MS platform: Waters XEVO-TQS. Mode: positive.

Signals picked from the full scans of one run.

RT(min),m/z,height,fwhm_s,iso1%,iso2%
6.68,656.082,1.1e8,14,-,-
6.68,656.018,1.1e8,10,-,-
6.68,658.835,1.0e8,8,-,-
6.68,658.707,9.9e7,10,-,-
6.68,656.210,9.8e7,10,-,-
6.68,656.274,9.8e7,12,-,-
6.68,656.146,9.8e7,10,-,-
6.68,658.963,9.8e7,10,-,-
6.68,657.811,9.7e7,10,-,-
6.68,658.771,9.5e7,10,-,-
6.68,658.643,9.5e7,10,-,-
6.68,658.899,9.3e7,10,-,-
6.68,358.310,9.1e7,14,-,-
6.68,658.579,9.0e7,10,-,-
6.68,658.515,9.0e7,10,-,-
6.68,658.003,9.0e7,10,-,-
6.68,659.027,9.0e7,10,-,-
6.68,657.874,8.9e7,10,-,-
6.68,658.451,8.9e7,10,-,-
6.68,363.368,8.8e7,14,-,-
6.68,657.939,8.7e7,10,-,-
6.75,145.144,1.3e8,171,-,-
6.75,145.080,1.3e8,171,-,-
6.75,145.016,1.3e8,171,-,-
6.75,144.952,1.3e8,171,-,-
6.75,144.888,1.3e8,171,-,-
6.75,145.208,1.3e8,171,-,-
6.75,144.632,1.3e8,171,-,-
6.75,144.824,1.3e8,171,-,-
6.75,144.760,1.3e8,171,-,-
6.75,144.696,1.3e8,171,-,-
6.78,144.568,1.3e8,171,-,-
6.88,144.504,1.3e8,169,-,-
6.88,145.272,1.3e8,171,-,-
6.92,146.873,1.3e8,139,-,-
6.98,146.937,1.3e8,137,-,-
6.98,147.130,1.3e8,137,-,-
6.98,147.065,1.3e8,137,-,-
6.98,147.001,1.3e8,139,-,-
7.02,565.365,1.3e8,10,-,-
7.02,565.493,1.3e8,12,-,-
7.02,565.557,1.3e8,10,-,-
7.02,565.685,1.3e8,12,-,-
7.02,477.269,1.3e8,10,-,-
7.02,477.397,1.3e8,10,-,-
7.02,543.853,1.3e8,8,-,-
7.02,498.845,1.3e8,8,-,-
7.02,520.933,1.3e8,8,-,-
7.02,520.997,1.3e8,8,-,-
7.02,521.702,1.3e8,8,-,-
7.02,543.021,1.3e8,8,-,-
7.02,499.998,1.3e8,8,-,-
7.02,565.301,1.3e8,10,-,-
7.02,543.149,1.3e8,10,-,-
7.02,543.917,1.3e8,8,-,-
7.02,520.869,1.3e8,8,-,-
7.02,542.957,1.3e8,10,-,-
7.02,477.205,1.3e8,12,-,-
7.02,476.949,1.2e8,12,-,-
7.02,477.013,1.1e8,8,-,-
7.02,476.885,9.9e7,8,-,-
7.02,476.821,9.8e7,12,-,-
7.05,673.303,1.3e8,8,-,-
7.05,673.239,1.3e8,8,-,-
7.05,673.175,1.3e8,8,-,-
7.05,673.111,1.3e8,8,-,-
7.05,673.047,1.3e8,8,-,-
7.05,628.361,1.3e8,10,-,-
7.05,628.425,1.3e8,10,-,-
7.05,672.983,1.3e8,8,-,-
7.05,673.367,1.3e8,8,-,-
7.05,673.623,1.3e8,8,-,-
7.05,673.559,1.3e8,8,-,-
7.05,673.495,1.3e8,8,-,-
7.05,673.431,1.3e8,8,-,-
7.05,672.919,1.3e8,8,-,-
7.05,672.855,1.3e8,8,-,-
7.05,671.767,1.3e8,8,-,-
7.05,804.478,1.3e8,14,-,-
7.05,804.350,1.3e8,16,-,-
7.05,804.286,1.3e8,14,-,-
7.05,804.094,1.3e8,16,-,-
7.05,715.748,1.3e8,6,-,-
7.05,848.458,1.3e8,12,-,-
7.05,848.202,1.3e8,12,-,-
7.05,848.074,1.3e8,12,-,-
7.05,848.010,1.3e8,10,-,-
7.05,850.315,1.3e8,6,-,-
7.05,850.251,1.3e8,6,-,-
7.05,850.187,1.3e8,6,-,-
7.05,850.122,1.3e8,6,-,-
7.05,850.059,1.3e8,6,-,-
7.05,849.995,1.3e8,6,-,-
7.05,849.930,1.3e8,6,-,-
7.05,849.866,1.3e8,6,-,-
7.05,806.078,1.3e8,6,-,-
7.05,806.014,1.3e8,6,-,-
7.05,805.950,1.3e8,6,-,-
7.05,805.886,1.3e8,6,-,-
7.05,805.822,1.3e8,6,-,-
